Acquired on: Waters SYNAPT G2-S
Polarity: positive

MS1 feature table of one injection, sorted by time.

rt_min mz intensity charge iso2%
22.34 331.215 6.6e2 - -
22.34 325.216 5.9e2 - -
22.34 761.529 6.6e2 - -
22.35 1031.362 1.5e3 1 -
22.37 503.328 1.2e3 - -
22.38 491.287 7.9e2 1 -
22.38 299.345 7.6e2 - -
22.38 505.272 5.5e2 - -
22.38 932.186 5.4e2 - -
22.39 285.337 9.2e3 - -
22.40 895.227 1.4e3 - -
22.40 1032.366 6.6e2 - -
22.41 761.518 5.5e2 - -
22.43 1031.371 1.1e3 - -
22.44 284.334 4.9e4 - -
22.44 896.236 6.9e2 1 -
22.47 333.338 8.2e2 - -
22.48 611.358 7.7e2 1 -
22.52 468.393 7.4e2 - -
22.53 504.328 6.3e2 - -
22.53 360.366 5.7e2 - -
22.53 1032.366 5.8e2 - -
22.54 672.529 5.2e2 - -
22.55 653.410 6.8e2 1 -
22.55 896.230 5.2e2 - -
22.55 473.348 5.7e2 - -
22.58 628.505 6.8e2 - -
22.59 505.272 5.2e2 - -
22.61 611.359 5.2e2 - -
22.61 559.334 8.8e2 - -
22.62 286.342 7.2e2 - -
22.63 421.237 9.3e2 - -
22.64 299.165 6.6e2 - -
22.65 584.474 6.4e2 - -
22.65 457.308 1.0e3 1 -
22.65 399.254 3.1e3 1 -
22.66 1031.364 1.5e3 - -
22.66 331.216 5.6e2 - -
22.72 653.408 5.9e2 - -
22.72 532.389 5.5e2 - -
22.72 584.479 7.3e2 1 -
22.73 916.213 7.0e2 - -
22.73 488.362 5.5e2 - -
22.74 1032.355 5.6e2 - -
22.75 286.340 1.0e3 - -
22.75 805.553 7.0e2 - -
22.76 351.907 5.9e2 - -
22.78 170.131 8.1e2 - -
22.78 761.521 7.9e2 - -
22.78 896.237 5.6e2 - -
22.79 496.425 7.5e2 - -
22.79 59.062 7.3e2 - -
22.80 1032.377 5.6e2 - -
22.80 446.269 8.9e2 1 39
22.80 355.249 1.2e3 - -
22.81 540.451 7.3e2 - -
22.81 1032.362 6.7e2 1 -
22.82 543.319 6.7e2 - -
22.82 895.238 1.4e3 - -
22.82 617.334 5.4e2 - -
22.83 503.326 2.1e3 - -
22.83 329.255 1.1e3 - -
22.84 1031.364 1.8e3 - -
22.85 577.313 8.0e2 - -
22.86 503.429 5.8e2 - -
22.87 559.335 9.8e2 - -
22.89 577.321 7.3e2 1 -
22.90 617.339 8.6e2 1 -
22.90 790.592 6.0e2 - -
22.90 424.367 1.0e3 - -
22.90 429.322 9.5e2 1 -
22.91 446.277 5.4e2 - -
22.92 320.245 5.3e2 - -
22.92 560.339 5.3e2 - -
22.92 895.238 1.3e3 - -
22.95 567.334 1.1e3 - -
22.95 170.131 1.0e3 - -
22.97 331.216 7.4e2 - -
22.97 377.289 6.6e2 - -
22.97 805.549 7.7e2 - -
22.98 746.568 1.1e3 1 -
22.98 377.294 5.5e2 - -
22.98 399.275 2.8e3 1 -
22.98 653.410 8.5e2 - -
22.98 584.478 6.3e2 - -
22.98 465.390 5.3e2 - -
23.02 331.221 6.0e2 - -
23.02 761.524 8.0e2 - -
23.02 950.293 8.5e2 - -
23.02 492.287 6.0e2 - -
23.04 702.541 1.2e3 - -
23.05 438.346 6.5e2 - -
23.06 443.302 1.3e3 1 -
23.06 895.243 1.0e3 - -
23.06 916.216 5.6e2 - -
23.06 950.299 9.0e2 - -
23.06 559.344 5.8e2 - -
23.06 361.367 5.3e2 - -
23.08 351.908 5.4e2 3 -
23.09 805.540 5.9e2 - -
23.09 331.218 9.7e2 - -
23.09 1032.353 6.0e2 - -
23.10 703.543 6.0e2 - -
23.10 320.242 5.2e2 - -
23.11 950.394 1.0e3 - -
23.11 834.623 5.6e2 - -
23.11 716.557 5.5e2 - -
23.12 659.520 6.7e2 - -
23.12 286.340 6.6e2 - -
23.12 503.306 5.6e2 - -
23.14 672.533 8.2e2 1 -
23.14 761.538 5.1e2 - -
23.14 658.515 1.7e3 - -
23.15 505.273 5.9e2 - -
23.15 1024.626 5.6e2 1 -
23.15 672.523 5.5e2 - -
23.16 895.244 7.6e2 - -
23.16 761.528 6.4e2 - -
23.19 333.337 7.7e2 - -
23.19 320.245 7.1e2 - -
23.20 505.323 5.4e2 - -
23.20 438.381 5.9e2 - -
23.22 337.362 6.5e2 - -
23.22 980.600 8.9e2 - -
23.22 239.151 6.7e2 - -
23.22 937.586 5.7e2 - -
23.23 790.600 5.2e2 - -
23.23 790.594 7.9e2 - -
23.23 702.526 5.3e2 - -
23.23 385.297 6.2e2 - -
23.23 443.338 6.1e2 - -
23.25 950.297 8.1e2 - -
23.25 936.576 1.3e3 - -
23.25 438.384 7.9e2 - -
23.27 571.463 6.2e2 - -
23.27 385.295 8.6e2 - -
23.27 937.577 7.7e2 - -
23.27 1031.363 2.0e3 - -
23.27 504.328 7.5e2 1 -
23.27 195.125 5.5e2 - -
23.28 363.314 8.4e2 - -
23.28 524.310 5.4e2 - -
23.28 617.335 6.4e2 - -
23.29 892.549 1.1e3 1 -
23.30 523.307 1.5e3 - -
23.30 895.236 7.9e2 - -
23.30 559.326 6.6e2 - -
23.30 299.345 8.9e2 - -
23.30 503.428 5.8e2 - -
23.31 1032.363 9.3e2 - -
23.31 950.396 5.3e2 - -
23.31 746.568 1.1e3 - -
23.31 1030.360 4.0e3 - -
23.32 571.466 7.2e2 - -
23.32 351.907 7.3e2 - -
23.32 1052.345 6.0e2 1 -
23.33 364.336 5.6e2 - -
23.34 527.440 7.5e2 - -
23.34 848.521 6.6e2 - -
23.34 461.278 5.9e2 - -
23.34 628.504 7.5e2 - -
23.34 617.340 6.9e2 - -
23.34 895.244 6.1e2 - -
23.34 543.319 6.0e2 - -
23.35 59.062 7.1e2 - -
23.35 385.296 6.3e2 - -
23.36 331.717 6.2e2 - -
23.37 526.435 1.9e3 - -
23.38 747.569 6.6e2 - -
23.39 1032.358 6.7e2 - -
23.44 149.025 9.6e2 - -
23.44 320.243 5.3e2 - -
23.45 944.242 7.4e2 - -
23.45 413.271 6.4e2 1 -
23.45 283.177 5.4e2 - -
23.45 703.545 6.1e2 - -
23.46 540.452 6.2e2 - -
23.47 702.542 1.5e3 - -
23.47 505.273 5.7e2 - -
23.47 351.908 5.4e2 - -
23.47 335.128 1.1e3 - -
23.47 924.272 8.4e2 - -
23.47 584.478 7.2e2 1 -
23.47 1052.338 6.1e2 - -
23.48 360.366 1.5e3 1 -
23.48 1032.366 7.6e2 - -
23.48 308.298 6.0e2 - -
23.48 503.306 6.5e2 - -
23.50 1052.349 5.3e2 - -
23.52 617.337 6.9e2 - -
23.52 584.483 6.9e2 - -
23.52 1031.369 1.7e3 - -
23.52 461.280 6.9e2 - -
23.54 659.519 6.7e2 - -
23.57 614.489 2.3e3 - -
23.57 479.280 6.8e2 - -
23.58 950.304 5.8e2 - -
23.59 924.276 1.2e3 - -
23.59 438.383 8.4e2 - -
23.60 496.425 7.4e2 - -
